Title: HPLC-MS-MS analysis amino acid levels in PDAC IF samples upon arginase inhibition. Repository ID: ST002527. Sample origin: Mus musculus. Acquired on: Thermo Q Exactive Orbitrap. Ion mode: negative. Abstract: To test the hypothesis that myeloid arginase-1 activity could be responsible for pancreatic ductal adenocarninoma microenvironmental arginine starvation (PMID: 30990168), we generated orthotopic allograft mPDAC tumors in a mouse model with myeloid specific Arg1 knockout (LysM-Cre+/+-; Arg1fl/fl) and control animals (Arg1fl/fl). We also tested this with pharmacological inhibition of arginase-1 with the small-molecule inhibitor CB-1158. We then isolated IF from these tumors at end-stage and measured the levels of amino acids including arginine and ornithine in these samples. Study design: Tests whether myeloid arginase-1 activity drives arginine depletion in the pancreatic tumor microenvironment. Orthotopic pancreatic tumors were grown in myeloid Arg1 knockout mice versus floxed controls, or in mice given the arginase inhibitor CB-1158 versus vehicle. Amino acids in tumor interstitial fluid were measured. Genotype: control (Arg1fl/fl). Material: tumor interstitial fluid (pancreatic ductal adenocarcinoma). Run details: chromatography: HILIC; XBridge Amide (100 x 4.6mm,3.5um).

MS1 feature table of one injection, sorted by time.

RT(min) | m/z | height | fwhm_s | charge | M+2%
7.23 | 164.8397 | 2.4e5 | 6 | - | -
7.23 | 190.0358 | 2.3e5 | 10 | - | -
7.23 | 220.9710 | 2.1e5 | 6 | - | -
7.23 | 97.0042 | 2.0e5 | 4 | - | -
7.23 | 147.0662 | 1.9e5 | 6 | - | -
7.23 | 96.9220 | 1.9e5 | 22 | - | -
7.23 | 229.0483 | 1.8e5 | 6 | - | -
7.23 | 130.0147 | 1.8e5 | 4 | - | -
7.23 | 158.0339 | 1.7e5 | 4 | - | -
7.23 | 244.0231 | 1.7e5 | 6 | - | -
7.23 | 231.0446 | 1.5e5 | 4 | - | -
7.23 | 187.0194 | 1.5e5 | 6 | - | -
7.23 | 175.0014 | 1.5e5 | 7 | - | -
7.23 | 209.9342 | 1.4e5 | 4 | - | -
7.23 | 139.9847 | 1.3e5 | 4 | - | -
7.23 | 83.0142 | 1.2e5 | 6 | - | -
7.23 | 165.0404 | 1.0e5 | 4 | - | -
7.23 | 183.0066 | 9.3e4 | 6 | - | -
7.23 | 140.0102 | 9.1e4 | 4 | - | -
7.23 | 128.0717 | 7.3e4 | 70 | - | -
7.23 | 188.0930 | 6.6e4 | 9 | - | -
7.23 | 166.9839 | 6.2e4 | 8 | - | -
7.23 | 171.0664 | 5.4e4 | 14 | - | -
7.23 | 175.0250 | 5.2e4 | 4 | - | -
7.23 | 159.0856 | 4.4e4 | 14 | - | -
7.23 | 168.8322 | 3.9e4 | 8 | - | -
7.25 | 145.0142 | 6.0e5 | 11 | - | -
7.25 | 217.0032 | 4.9e5 | 9 | - | -
7.25 | 215.1288 | 3.0e5 | 6 | - | -
7.25 | 135.8948 | 2.8e5 | 10 | - | -
7.25 | 118.9695 | 2.4e5 | 32 | - | -
7.25 | 112.8960 | 2.2e5 | 24 | - | -
7.25 | 250.9816 | 1.8e5 | 6 | - | -
7.25 | 160.8420 | 1.6e5 | 6 | - | -
7.25 | 162.8392 | 1.5e5 | 7 | - | -
7.25 | 246.9916 | 1.5e5 | 4 | - | -
7.25 | 119.0170 | 1.3e5 | 4 | - | -
7.25 | 239.0591 | 1.2e5 | 6 | - | -
7.25 | 210.0757 | 1.1e5 | 6 | - | -
7.25 | 217.0652 | 9.6e4 | 6 | - | -
7.27 | 190.0722 | 5.2e5 | 6 | - | -
7.27 | 165.0192 | 2.6e5 | 17 | - | -
7.27 | 222.9687 | 2.3e5 | 10 | - | -
7.27 | 228.0092 | 2.1e5 | 18 | - | -
7.27 | 252.9794 | 1.7e5 | 11 | - | -
7.27 | 156.0754 | 1.7e5 | 7 | - | -
7.27 | 118.0542 | 1.6e5 | 15 | - | -
7.27 | 158.9890 | 1.6e5 | 6 | - | -
7.27 | 156.0667 | 1.5e5 | 19 | - | -
7.30 | 195.8109 | 6.0e5 | 6 | - | -
7.30 | 199.8049 | 3.9e5 | 6 | - | -
7.30 | 222.0116 | 3.8e5 | 14 | - | -
7.30 | 247.0136 | 3.6e5 | 11 | - | -
7.30 | 179.0382 | 1.6e5 | 7 | - | -
7.32 | 148.9801 | 6.5e5 | 14 | - | -
7.32 | 88.6345 | 5.9e5 | 18 | - | -
7.32 | 164.9542 | 5.3e5 | 10 | - | -
7.32 | 277.0241 | 3.7e5 | 11 | - | -
7.32 | 263.0592 | 2.8e5 | 10 | - | -
7.32 | 214.0217 | 1.7e5 | 13 | - | -
7.32 | 241.0576 | 1.3e5 | 10 | - | -
7.32 | 137.0245 | 1.2e5 | 18 | - | -
7.34 | 152.0233 | 4.8e5 | 11 | - | -
7.34 | 307.0350 | 4.2e5 | 9 | - | -
7.34 | 188.9998 | 3.3e5 | 10 | - | -
7.34 | 339.0760 | 1.4e5 | 6 | - | -
7.34 | 149.9944 | 1.3e5 | 21 | - | -
7.34 | 288.9859 | 1.2e5 | 18 | - | -
7.34 | 173.0819 | 1.2e5 | 28 | - | -
7.37 | 185.0123 | 1.9e5 | 17 | - | -
7.37 | 191.0383 | 1.6e5 | 13 | - | -
7.39 | 146.0459 | 3.1e5 | 10 | - | -
7.42 | 201.0575 | 3.8e5 | 14 | - | -
7.42 | 96.9698 | 2.5e5 | 13 | - | -
7.42 | 155.0099 | 2.2e5 | 13 | - | -
7.44 | 80.9752 | 4.9e5 | 16 | - | -
7.44 | 135.0271 | 3.9e5 | 14 | - | -
7.46 | 89.0538 | 3.5e5 | 8 | - | -
7.46 | 114.0244 | 2.9e5 | 18 | - | -
7.46 | 214.9963 | 1.0e5 | 6 | - | -
7.46 | 134.0471 | 9.4e4 | 15 | - | -
7.46 | 161.0262 | 9.4e4 | 7 | - | -
7.46 | 192.9980 | 6.4e4 | 7 | - | -
7.48 | 269.0546 | 1.2e5 | 10 | - | -
7.48 | 243.9680 | 7.1e4 | 9 | - | -
7.51 | 160.0615 | 6.4e5 | 11 | - | -
7.51 | 163.0612 | 2.2e5 | 41 | - | -
7.51 | 140.9861 | 2.1e5 | 23 | - | -
7.51 | 215.0326 | 2.1e5 | 10 | - | -
7.51 | 102.9568 | 2.0e5 | 10 | - | -
7.51 | 99.0449 | 1.7e5 | 7 | - | -
7.51 | 201.1133 | 1.7e5 | 10 | - | -
7.51 | 231.0453 | 1.6e5 | 10 | - | -
7.51 | 403.3070 | 1.5e5 | 18 | - | -
7.51 | 82.9721 | 1.4e5 | 11 | - | -
7.51 | 242.0783 | 8.7e4 | 9 | - | -
7.51 | 193.0720 | 6.2e4 | 10 | - | -
7.53 | 128.9596 | 6.3e5 | 15 | - | -
7.53 | 229.0485 | 3.3e5 | 11 | - | -
7.53 | 188.9718 | 1.6e5 | 13 | - | -
